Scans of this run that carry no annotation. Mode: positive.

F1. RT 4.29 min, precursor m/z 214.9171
1) 140.916 (100)
2) 196.985 (97)
3) 84.959 (54)
4) 178.979 (40)
5) 148.965 (33)
6) 165.951 (22)
7) 170.922 (19)
8) 150.910 (18)
9) 214.917 (15)
10) 168.956 (15)
11) 154.966 (14)
12) 96.926 (13)
13) 168.905 (13)
14) 196.930 (11)
15) 148.071 (10)
16) 158.923 (10)
17) 124.955 (8)
18) 141.816 (8)
19) 96.993 (7)
20) 150.970 (6)
21) 179.056 (5)
22) 186.924 (5)

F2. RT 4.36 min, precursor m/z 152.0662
1) 152.068 (100)
2) 108.041 (28)
3) 119.980 (14)
4) 133.957 (14)
5) 88.951 (11)
6) 116.987 (10)
7) 135.021 (9)
8) 134.994 (8)
9) 84.957 (7)
10) 142.948 (7)
11) 95.932 (7)
12) 132.030 (6)
13) 133.975 (6)
14) 121.004 (5)
15) 134.030 (2)

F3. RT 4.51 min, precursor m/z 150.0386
1) 150.039 (100)
2) 117.988 (54)
3) 132.027 (38)
4) 117.972 (33)
5) 84.960 (29)
6) 119.987 (26)
7) 85.962 (13)
8) 102.946 (12)
9) 133.024 (12)
10) 131.969 (12)
11) 116.983 (11)
12) 87.959 (11)
13) 132.957 (9)
14) 115.954 (8)
15) 85.943 (7)
16) 118.025 (5)
17) 141.946 (5)
18) 119.953 (5)
19) 103.958 (5)
20) 88.978 (4)
21) 131.950 (3)
22) 132.904 (3)

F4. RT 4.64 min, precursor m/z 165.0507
1) 88.969 (100)
2) 100.932 (81)
3) 86.952 (45)
4) 56.942 (42)
5) 119.010 (19)
6) 103.013 (18)
7) 87.019 (18)
8) 147.005 (16)
9) 116.993 (12)
10) 132.903 (12)
11) 104.993 (11)
12) 68.984 (10)
13) 146.959 (9)
14) 100.990 (8)
15) 101.007 (8)
16) 73.004 (6)
17) 84.959 (6)
18) 117.029 (6)
19) 102.942 (6)
20) 55.933 (6)
21) 132.988 (5)
22) 114.985 (5)

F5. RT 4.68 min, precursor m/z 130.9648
1) 84.959 (100)
2) 130.965 (40)
3) 86.974 (4)
4) 112.987 (3)

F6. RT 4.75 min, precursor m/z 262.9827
1) 212.943 (100)
2) 198.936 (85)
3) 230.885 (53)
4) 226.955 (47)
5) 216.944 (43)
6) 226.906 (40)
7) 174.900 (38)
8) 186.901 (35)
9) 84.960 (34)
10) 182.897 (29)
11) 136.075 (25)
12) 168.862 (24)
13) 209.891 (21)
14) 156.891 (20)
15) 172.932 (17)
16) 185.007 (15)
17) 244.945 (14)
18) 230.978 (12)
19) 218.868 (12)
20) 217.089 (11)
21) 114.966 (11)
22) 256.950 (10)

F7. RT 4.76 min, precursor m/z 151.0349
1) 103.015 (100)
2) 133.024 (52)
3) 86.957 (22)
4) 119.901 (12)
5) 68.981 (12)
6) 73.001 (12)
7) 88.967 (11)
8) 100.932 (10)
9) 108.998 (9)
10) 132.941 (8)
11) 88.998 (8)
12) 74.954 (4)
13) 134.943 (4)
14) 105.003 (4)
15) 132.954 (3)

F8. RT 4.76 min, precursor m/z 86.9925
1) 86.993 (100)
2) 68.982 (94)
3) 77.969 (15)
4) 66.984 (9)
5) 74.998 (9)
6) 59.008 (7)
7) 58.969 (6)
8) 56.965 (5)
9) 58.951 (5)

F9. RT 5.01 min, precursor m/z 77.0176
1) 77.018 (100)
2) 75.003 (56)
3) 59.031 (30)
4) 59.009 (19)
5) 56.991 (13)
6) 68.981 (8)
7) 75.332 (2)

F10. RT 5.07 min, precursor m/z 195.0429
1) 162.989 (100)
2) 130.964 (60)
3) 84.960 (41)
4) 149.006 (32)
5) 176.988 (27)
6) 162.945 (24)
7) 178.976 (20)
8) 116.984 (16)
9) 185.947 (11)
10) 148.955 (10)
11) 177.029 (6)

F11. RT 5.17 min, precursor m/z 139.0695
1) 139.072 (100)
2) 107.028 (85)
3) 121.043 (81)
4) 102.969 (46)
5) 120.979 (38)
6) 88.953 (37)
7) 84.958 (33)
8) 121.005 (30)
9) 123.000 (16)
10) 120.952 (15)
11) 93.013 (15)
12) 106.956 (9)
13) 89.015 (8)
14) 119.005 (6)
15) 80.944 (5)
16) 103.004 (4)
17) 121.164 (3)

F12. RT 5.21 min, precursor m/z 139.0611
1) 121.045 (100)
2) 107.028 (88)
3) 102.972 (73)
4) 120.979 (56)
5) 88.951 (48)
6) 106.960 (27)
7) 84.959 (22)
8) 106.992 (20)
9) 97.957 (20)
10) 121.006 (16)
11) 120.956 (13)
12) 110.980 (10)
13) 74.999 (10)
14) 89.019 (7)
15) 129.960 (7)
16) 93.012 (7)
17) 125.039 (7)
18) 92.951 (7)
19) 60.973 (6)
20) 108.033 (4)
21) 91.032 (4)
22) 115.982 (4)

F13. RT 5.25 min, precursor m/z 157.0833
1) 157.085 (100)
2) 95.010 (54)
3) 97.026 (47)
4) 121.006 (27)
5) 113.951 (11)
6) 97.053 (3)

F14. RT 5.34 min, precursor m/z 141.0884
1) 79.012 (100)
2) 76.998 (52)
3) 94.960 (41)
4) 78.983 (32)
5) 95.007 (27)
6) 122.950 (26)
7) 134.941 (24)
8) 84.960 (22)
9) 109.025 (21)
10) 118.066 (20)
11) 108.977 (19)
12) 77.017 (17)
13) 96.926 (17)
14) 89.016 (17)
15) 67.052 (17)
16) 81.035 (17)
17) 60.985 (16)
18) 122.992 (16)
19) 83.086 (14)
20) 78.965 (14)
21) 99.954 (13)
22) 92.993 (13)

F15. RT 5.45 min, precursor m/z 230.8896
1) 180.975 (100)
2) 84.960 (64)
3) 182.935 (50)
4) 198.937 (37)
5) 212.945 (30)
6) 166.956 (30)
7) 156.891 (26)
8) 150.966 (19)
9) 194.990 (13)
10) 138.962 (11)
11) 203.920 (10)
12) 194.155 (10)
13) 168.898 (9)
14) 130.065 (8)
15) 154.954 (8)
16) 198.989 (8)
17) 134.943 (7)
18) 124.992 (7)
19) 135.036 (6)
20) 157.062 (6)
21) 180.919 (6)
22) 212.987 (6)

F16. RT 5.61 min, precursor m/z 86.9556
1) 68.983 (100)
2) 59.007 (29)
3) 57.018 (8)
4) 69.006 (5)
5) 70.979 (3)

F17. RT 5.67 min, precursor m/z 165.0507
1) 88.968 (100)
2) 56.942 (56)
3) 100.932 (52)
4) 86.952 (43)
5) 68.981 (19)
6) 146.958 (16)
7) 101.008 (14)
8) 117.029 (13)
9) 104.992 (13)
10) 116.993 (11)
11) 103.014 (11)
12) 132.989 (8)
13) 133.029 (8)
14) 147.004 (8)
15) 57.019 (7)
16) 132.961 (6)
17) 120.953 (6)
18) 84.957 (5)
19) 69.983 (5)
20) 88.912 (5)
21) 102.968 (4)
22) 147.039 (4)

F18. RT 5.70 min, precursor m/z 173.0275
1) 173.028 (100)
2) 141.003 (97)
3) 154.974 (37)
4) 158.906 (25)
5) 155.031 (24)
6) 124.968 (21)
7) 140.950 (20)
8) 137.059 (13)
9) 169.006 (12)
10) 159.011 (11)
11) 108.953 (8)
12) 141.957 (6)
13) 152.978 (6)
14) 126.969 (6)
15) 84.961 (6)
16) 136.930 (6)
17) 124.990 (4)
18) 126.986 (4)

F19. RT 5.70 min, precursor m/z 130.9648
1) 84.959 (100)
2) 130.964 (20)
3) 86.973 (14)
4) 82.989 (4)
5) 102.994 (4)

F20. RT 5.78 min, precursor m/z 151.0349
1) 103.013 (100)
2) 88.998 (65)
3) 86.963 (42)
4) 68.982 (23)
5) 57.016 (18)
6) 133.025 (15)
7) 134.941 (12)
8) 73.004 (11)
9) 119.006 (10)
10) 122.965 (8)
11) 62.981 (7)
12) 144.963 (6)
13) 104.960 (6)
14) 118.923 (5)
15) 84.956 (4)
16) 121.009 (4)
17) 104.991 (3)

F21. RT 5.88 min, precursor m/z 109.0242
1) 109.025 (100)
2) 79.014 (77)
3) 84.960 (25)
4) 92.986 (22)
5) 92.955 (2)

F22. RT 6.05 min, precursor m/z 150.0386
1) 117.989 (100)
2) 150.038 (62)
3) 116.985 (44)
4) 84.959 (40)
5) 117.970 (38)
6) 132.028 (34)
7) 85.962 (22)
8) 119.986 (22)
9) 87.961 (17)
10) 102.947 (16)
11) 133.025 (15)
12) 91.997 (13)
13) 133.954 (9)
14) 126.958 (8)
15) 132.900 (6)
16) 119.948 (6)
17) 117.933 (5)
18) 131.964 (5)
19) 131.948 (5)
20) 104.964 (3)

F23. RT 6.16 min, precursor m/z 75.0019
1) 75.003 (100)
2) 63.000 (14)

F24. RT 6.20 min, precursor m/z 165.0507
1) 100.932 (100)
2) 88.968 (71)
3) 56.942 (59)
4) 86.953 (55)
5) 103.014 (32)
6) 68.982 (26)
7) 101.008 (17)
8) 116.992 (13)
9) 119.009 (12)
10) 117.029 (11)
11) 147.038 (10)
12) 146.956 (10)
13) 84.960 (9)
14) 88.911 (8)
15) 102.945 (7)
16) 114.984 (7)
17) 74.953 (7)
18) 132.987 (6)
19) 132.958 (6)
20) 137.004 (5)
21) 133.027 (5)
22) 104.995 (4)

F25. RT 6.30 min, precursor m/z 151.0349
1) 103.015 (100)
2) 88.998 (64)
3) 119.011 (41)
4) 133.022 (38)
5) 68.981 (23)
6) 88.968 (16)
7) 101.004 (15)
8) 93.059 (15)
9) 95.015 (15)
10) 73.004 (14)
11) 100.953 (12)
12) 100.932 (11)
13) 84.957 (9)
14) 118.980 (6)
15) 122.976 (6)
16) 108.991 (5)
17) 134.924 (5)

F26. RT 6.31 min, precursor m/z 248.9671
1) 248.970 (100)
2) 230.961 (49)
3) 216.943 (34)
4) 217.040 (24)
5) 230.884 (23)
6) 184.880 (17)
7) 203.055 (16)
8) 231.013 (12)
9) 217.099 (11)
10) 140.071 (9)
11) 227.136 (7)
12) 216.991 (7)
13) 232.918 (6)
14) 189.010 (5)
15) 184.975 (5)
16) 162.053 (4)
17) 217.888 (4)
18) 198.934 (3)
19) 200.865 (2)
20) 210.814 (2)
21) 231.171 (2)

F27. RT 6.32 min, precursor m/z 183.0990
1) 133.025 (100)
2) 103.014 (60)
3) 183.096 (52)
4) 132.903 (43)
5) 119.008 (39)
6) 84.961 (25)
7) 118.965 (21)
8) 116.973 (19)
9) 136.927 (17)
10) 152.958 (16)
11) 147.039 (15)
12) 122.951 (14)
13) 108.086 (14)
14) 164.959 (11)
15) 165.007 (11)
16) 151.033 (11)
17) 132.974 (11)
18) 87.016 (9)
19) 104.997 (8)
20) 164.922 (8)
21) 150.946 (7)
22) 82.981 (6)

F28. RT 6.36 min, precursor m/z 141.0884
1) 76.997 (100)
2) 96.929 (92)
3) 109.023 (86)
4) 79.014 (66)
5) 108.973 (63)
6) 95.010 (53)
7) 64.070 (21)
8) 85.062 (17)
9) 122.947 (11)
10) 136.934 (8)

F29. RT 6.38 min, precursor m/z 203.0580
1) 152.979 (100)
2) 166.994 (29)
3) 122.969 (26)
4) 138.964 (18)
5) 136.983 (13)
6) 170.990 (11)
7) 128.986 (9)
8) 185.004 (8)
9) 84.958 (7)
10) 56.966 (3)
11) 158.953 (3)
12) 153.019 (3)

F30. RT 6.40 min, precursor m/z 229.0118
1) 178.975 (100)
2) 84.957 (52)
3) 196.987 (45)
4) 180.987 (42)
5) 192.945 (36)
6) 182.915 (29)
7) 89.951 (28)
8) 210.995 (26)
9) 179.027 (24)
10) 193.002 (23)
11) 150.943 (21)
12) 182.994 (20)
13) 210.876 (20)
14) 178.929 (19)
15) 178.909 (17)
16) 198.124 (15)
17) 196.933 (12)
18) 58.962 (12)
19) 172.883 (12)
20) 210.928 (11)
21) 165.072 (8)
22) 173.021 (8)

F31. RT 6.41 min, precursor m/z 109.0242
1) 109.025 (100)
2) 79.012 (27)
3) 84.002 (14)
4) 92.984 (9)
5) 99.972 (9)
6) 78.983 (6)
7) 80.990 (5)
8) 101.007 (4)
9) 95.007 (2)
10) 84.023 (2)
11) 93.012 (1)
12) 84.042 (1)

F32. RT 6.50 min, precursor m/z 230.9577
1) 180.975 (100)
2) 84.960 (52)
3) 150.963 (52)
4) 182.934 (49)
5) 166.959 (45)
6) 156.888 (27)
7) 212.944 (14)
8) 194.941 (12)
9) 164.914 (11)
10) 187.935 (10)
11) 212.882 (9)
12) 199.007 (8)
13) 83.019 (8)
14) 186.899 (8)
15) 198.938 (7)
16) 199.092 (7)
17) 198.985 (7)
18) 179.989 (6)
19) 120.952 (6)
20) 230.959 (6)
21) 176.912 (6)
22) 136.072 (5)

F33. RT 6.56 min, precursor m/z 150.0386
1) 150.038 (100)
2) 117.987 (39)
3) 116.985 (37)
4) 132.027 (28)
5) 133.948 (15)
6) 84.959 (14)
7) 85.964 (13)
8) 118.988 (10)
9) 55.934 (6)
10) 119.987 (6)
11) 144.979 (5)
12) 102.947 (4)
13) 87.958 (4)
14) 119.952 (4)
15) 122.010 (3)
16) 104.962 (3)
17) 99.962 (3)
18) 133.022 (2)
19) 121.952 (2)
20) 131.958 (2)
21) 102.017 (1)

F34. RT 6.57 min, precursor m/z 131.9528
1) 101.939 (100)
2) 101.009 (43)
3) 88.967 (42)
4) 103.929 (41)
5) 99.936 (32)
6) 99.966 (31)
7) 115.969 (22)
8) 84.959 (19)
9) 87.971 (18)
10) 85.962 (16)
11) 68.981 (15)
12) 113.939 (13)
13) 87.921 (12)
14) 86.951 (11)
15) 110.978 (9)
16) 102.995 (6)
17) 72.987 (6)
18) 86.973 (5)

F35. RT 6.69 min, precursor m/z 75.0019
1) 75.002 (100)
2) 63.002 (8)

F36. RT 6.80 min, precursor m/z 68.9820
1) 68.981 (100)
2) 64.188 (24)

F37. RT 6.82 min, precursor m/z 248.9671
1) 84.960 (100)
2) 212.943 (83)
3) 198.935 (77)
4) 230.910 (46)
5) 230.949 (30)
6) 209.941 (29)
7) 216.948 (26)
8) 156.990 (25)
9) 212.994 (23)
10) 185.027 (23)
11) 127.006 (22)
12) 171.069 (20)
13) 124.076 (18)
14) 184.884 (18)
15) 167.003 (18)
16) 129.015 (16)
17) 119.087 (16)
18) 170.995 (16)
19) 166.085 (15)
20) 115.004 (15)
21) 201.886 (12)
22) 234.943 (11)

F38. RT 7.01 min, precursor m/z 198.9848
1) 150.964 (100)
2) 166.954 (95)
3) 84.958 (74)
4) 134.939 (59)
5) 180.978 (53)
6) 137.035 (41)
7) 162.938 (40)
8) 124.938 (39)
9) 120.952 (38)
10) 181.076 (35)
11) 137.934 (34)
12) 150.925 (32)
13) 105.009 (30)
14) 138.964 (29)
15) 180.919 (29)
16) 123.079 (26)
17) 181.005 (26)
18) 72.079 (23)
19) 167.030 (23)
20) 149.001 (20)
21) 136.986 (19)
22) 104.951 (19)

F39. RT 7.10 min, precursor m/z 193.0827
1) 84.960 (100)
2) 132.984 (41)
3) 131.010 (35)
4) 174.944 (21)
5) 175.027 (19)
6) 146.958 (17)
7) 100.932 (17)
8) 133.008 (15)
9) 128.965 (14)
10) 156.955 (14)
11) 60.985 (14)
12) 114.967 (14)
13) 135.042 (12)
14) 86.990 (12)
15) 147.003 (12)
16) 163.030 (11)
17) 132.920 (9)
18) 102.994 (9)
19) 148.050 (9)
20) 112.990 (8)
21) 116.933 (8)
22) 161.018 (8)

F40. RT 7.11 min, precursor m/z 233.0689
1) 187.060 (100)
2) 70.981 (79)
3) 129.022 (70)
4) 84.958 (46)
5) 233.065 (42)
6) 96.996 (32)
7) 196.990 (28)
8) 71.046 (27)
9) 58.065 (26)
10) 103.021 (26)
11) 176.958 (23)
12) 184.932 (18)
13) 182.978 (18)
14) 214.913 (18)
15) 153.003 (17)
16) 140.911 (17)
17) 183.102 (14)
18) 186.904 (13)
19) 142.981 (13)
20) 138.976 (13)
21) 184.110 (13)
22) 164.956 (13)

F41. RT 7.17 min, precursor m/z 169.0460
1) 119.009 (100)
2) 133.024 (59)
3) 88.999 (38)
4) 103.013 (35)
5) 108.975 (20)
6) 84.960 (18)
7) 137.018 (10)
8) 136.931 (10)
9) 90.950 (9)
10) 56.965 (9)
11) 86.954 (7)
12) 121.009 (6)
13) 126.964 (6)
14) 78.964 (5)
15) 140.958 (5)
16) 70.940 (5)
17) 95.088 (5)
18) 135.100 (4)
19) 152.027 (4)
20) 138.986 (3)
21) 148.113 (3)
22) 60.936 (3)

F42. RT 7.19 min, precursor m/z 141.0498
1) 141.050 (100)
2) 109.024 (53)
3) 123.006 (24)
4) 115.959 (13)
5) 96.961 (12)
6) 108.974 (10)
7) 95.004 (9)
8) 124.960 (7)
9) 108.951 (7)
10) 110.006 (4)
11) 133.974 (4)
12) 134.940 (3)
13) 123.036 (2)
14) 109.057 (2)

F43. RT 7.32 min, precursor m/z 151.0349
1) 103.014 (100)
2) 84.960 (38)
3) 119.011 (36)
4) 86.962 (19)
5) 89.000 (18)
6) 59.072 (18)
7) 101.011 (17)
8) 133.025 (15)
9) 75.001 (12)
10) 118.920 (12)
11) 121.024 (11)
12) 93.013 (10)
13) 134.924 (9)
14) 56.963 (8)
15) 100.954 (7)
16) 68.981 (7)
17) 118.977 (5)
18) 88.967 (5)
19) 88.909 (4)
20) 118.943 (4)
21) 132.900 (4)
22) 122.947 (3)

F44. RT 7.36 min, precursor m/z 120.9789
1) 88.952 (100)
2) 102.970 (87)
3) 88.966 (45)
4) 84.960 (32)
5) 103.007 (28)
6) 120.978 (25)
7) 61.038 (14)
8) 91.034 (11)
9) 59.015 (9)
10) 93.013 (9)
11) 111.981 (8)
12) 89.015 (7)
13) 75.001 (5)
14) 103.033 (4)
15) 86.951 (4)
16) 70.978 (3)

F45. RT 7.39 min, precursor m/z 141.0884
1) 79.012 (100)
2) 96.928 (42)
3) 108.975 (41)
4) 59.005 (17)
5) 122.959 (16)
6) 80.943 (15)
7) 109.020 (14)
8) 123.001 (12)
9) 107.012 (11)
10) 82.947 (10)
11) 95.098 (10)
12) 95.016 (8)
13) 64.937 (8)
14) 76.996 (6)
15) 69.004 (6)
16) 69.056 (6)
17) 122.917 (4)

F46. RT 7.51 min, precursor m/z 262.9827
1) 84.960 (100)
2) 198.940 (88)
3) 156.888 (73)
4) 58.064 (25)
5) 244.941 (24)
6) 198.895 (22)
7) 188.942 (20)
8) 200.959 (19)
9) 244.969 (17)
10) 198.923 (17)
11) 202.930 (17)
12) 185.132 (16)
13) 157.873 (16)
14) 168.981 (14)
15) 226.911 (13)
16) 150.056 (12)
17) 181.031 (12)
18) 227.089 (12)
19) 245.049 (11)
20) 85.962 (11)
21) 173.997 (10)
22) 180.978 (10)

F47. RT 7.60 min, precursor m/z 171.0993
1) 121.005 (100)
2) 122.968 (94)
3) 152.980 (41)
4) 120.952 (38)
5) 88.951 (37)
6) 138.964 (33)
7) 135.019 (28)
8) 148.077 (21)
9) 104.959 (17)
10) 56.051 (13)
11) 113.949 (13)
12) 95.071 (13)
13) 136.074 (12)
14) 108.954 (11)
15) 136.937 (11)
16) 139.014 (10)
17) 69.982 (10)
18) 126.947 (9)
19) 121.949 (9)
20) 171.101 (8)
21) 56.967 (8)
22) 137.959 (7)

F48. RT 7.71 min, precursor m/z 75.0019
1) 75.002 (100)
2) 56.940 (9)

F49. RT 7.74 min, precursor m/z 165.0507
1) 88.968 (100)
2) 100.931 (85)
3) 56.942 (58)
4) 86.953 (45)
5) 68.982 (39)
6) 101.008 (38)
7) 117.030 (24)
8) 103.013 (21)
9) 133.024 (13)
10) 116.993 (10)
11) 132.902 (10)
12) 84.961 (8)
13) 147.005 (7)
14) 128.938 (7)
15) 132.958 (6)
16) 98.956 (6)
17) 162.921 (5)
18) 87.018 (5)
19) 146.958 (5)
20) 147.040 (4)
21) 153.012 (4)
22) 130.940 (4)

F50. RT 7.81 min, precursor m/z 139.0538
1) 139.054 (100)
2) 107.029 (62)
3) 120.979 (49)
4) 121.043 (39)
5) 121.005 (19)
6) 102.968 (19)
7) 122.974 (15)
8) 114.960 (14)
9) 106.923 (13)
10) 59.006 (12)
11) 120.952 (12)
12) 113.967 (8)
13) 88.953 (7)
14) 122.955 (6)
15) 84.959 (6)
16) 107.009 (6)
17) 106.962 (4)

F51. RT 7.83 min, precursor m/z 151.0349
1) 103.014 (100)
2) 88.998 (53)
3) 86.953 (34)
4) 119.011 (29)
5) 133.023 (26)
6) 91.955 (23)
7) 73.004 (22)
8) 143.073 (19)
9) 87.042 (16)
10) 56.934 (12)
11) 90.940 (12)
12) 90.985 (11)
13) 118.982 (11)
14) 100.954 (11)
15) 75.002 (10)
16) 57.015 (10)
17) 87.958 (6)
18) 84.959 (6)
19) 118.918 (6)
20) 101.005 (4)
21) 68.984 (4)
22) 88.971 (4)

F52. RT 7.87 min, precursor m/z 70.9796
1) 71.049 (100)
2) 70.980 (18)
3) 71.093 (1)

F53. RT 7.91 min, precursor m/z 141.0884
1) 141.088 (100)
2) 124.962 (9)
3) 124.943 (9)
4) 112.932 (6)
5) 125.990 (6)
6) 123.005 (5)
7) 109.026 (4)
8) 84.960 (4)
9) 116.931 (3)
10) 79.013 (3)
11) 127.031 (2)
12) 131.998 (1)
13) 119.877 (1)
14) 125.021 (1)

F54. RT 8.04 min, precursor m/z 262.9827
1) 84.960 (100)
2) 198.940 (53)
3) 156.889 (52)
4) 201.114 (25)
5) 212.943 (19)
6) 157.887 (18)
7) 201.860 (18)
8) 244.937 (14)
9) 186.900 (13)
10) 196.954 (11)
11) 226.933 (11)
12) 80.050 (10)
13) 166.961 (10)
14) 158.039 (10)
15) 230.886 (9)
16) 226.959 (8)
17) 232.131 (8)
18) 244.991 (7)
19) 107.084 (7)
20) 200.962 (7)
21) 159.029 (6)
22) 201.087 (6)

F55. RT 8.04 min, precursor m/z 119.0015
1) 101.009 (100)
2) 86.957 (16)
3) 62.981 (12)
4) 90.985 (8)
5) 90.945 (5)
6) 68.980 (4)
7) 90.933 (4)
8) 90.902 (3)

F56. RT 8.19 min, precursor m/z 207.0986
1) 207.099 (100)
2) 190.959 (28)
3) 129.005 (16)
4) 156.967 (12)
5) 146.978 (11)
6) 188.943 (11)
7) 174.988 (8)
8) 88.996 (8)
9) 174.969 (7)
10) 175.007 (6)
11) 196.917 (5)
12) 144.990 (4)
13) 145.068 (4)
14) 142.984 (3)
15) 189.004 (3)
16) 175.026 (3)
17) 190.996 (2)
18) 189.945 (2)

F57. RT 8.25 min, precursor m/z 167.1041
1) 84.959 (100)
2) 88.953 (46)
3) 106.973 (22)
4) 103.005 (16)
5) 105.009 (14)
6) 136.984 (12)
7) 104.947 (8)
8) 86.938 (8)
9) 138.960 (8)
10) 137.037 (7)
11) 90.973 (7)
12) 58.944 (6)
13) 116.929 (6)
14) 81.069 (6)
15) 134.941 (6)
16) 135.022 (5)
17) 70.982 (5)
18) 149.025 (5)
19) 148.956 (5)
20) 149.000 (5)
21) 74.999 (4)
22) 121.085 (4)

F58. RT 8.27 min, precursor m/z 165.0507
1) 100.932 (100)
2) 88.968 (89)
3) 86.952 (73)
4) 56.942 (50)
5) 101.009 (33)
6) 68.982 (24)
7) 147.040 (16)
8) 57.019 (16)
9) 117.030 (13)
10) 132.957 (11)
11) 132.904 (8)
12) 133.022 (7)
13) 103.014 (7)
14) 132.987 (6)
15) 102.969 (6)
16) 78.984 (6)
17) 87.016 (5)
18) 94.065 (4)
19) 73.000 (4)
20) 147.003 (4)

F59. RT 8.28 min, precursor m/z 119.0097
1) 101.008 (100)
2) 119.011 (37)
3) 86.959 (28)
4) 62.985 (11)
5) 90.990 (9)
6) 68.981 (9)
7) 88.998 (8)
8) 100.978 (6)
9) 90.905 (5)
10) 90.950 (4)
11) 86.990 (3)

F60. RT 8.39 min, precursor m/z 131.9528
1) 101.941 (100)
2) 101.006 (93)
3) 113.938 (81)
4) 85.947 (48)
5) 56.941 (47)
6) 99.936 (42)
7) 84.956 (42)
8) 122.988 (36)
9) 99.924 (32)
10) 102.014 (22)
11) 91.954 (20)
12) 115.969 (18)
13) 77.956 (14)
14) 117.934 (13)
15) 103.929 (9)
16) 102.077 (6)
17) 99.995 (5)

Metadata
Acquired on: 6545 Q-TOF LC/MS
Run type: blank
Dataset: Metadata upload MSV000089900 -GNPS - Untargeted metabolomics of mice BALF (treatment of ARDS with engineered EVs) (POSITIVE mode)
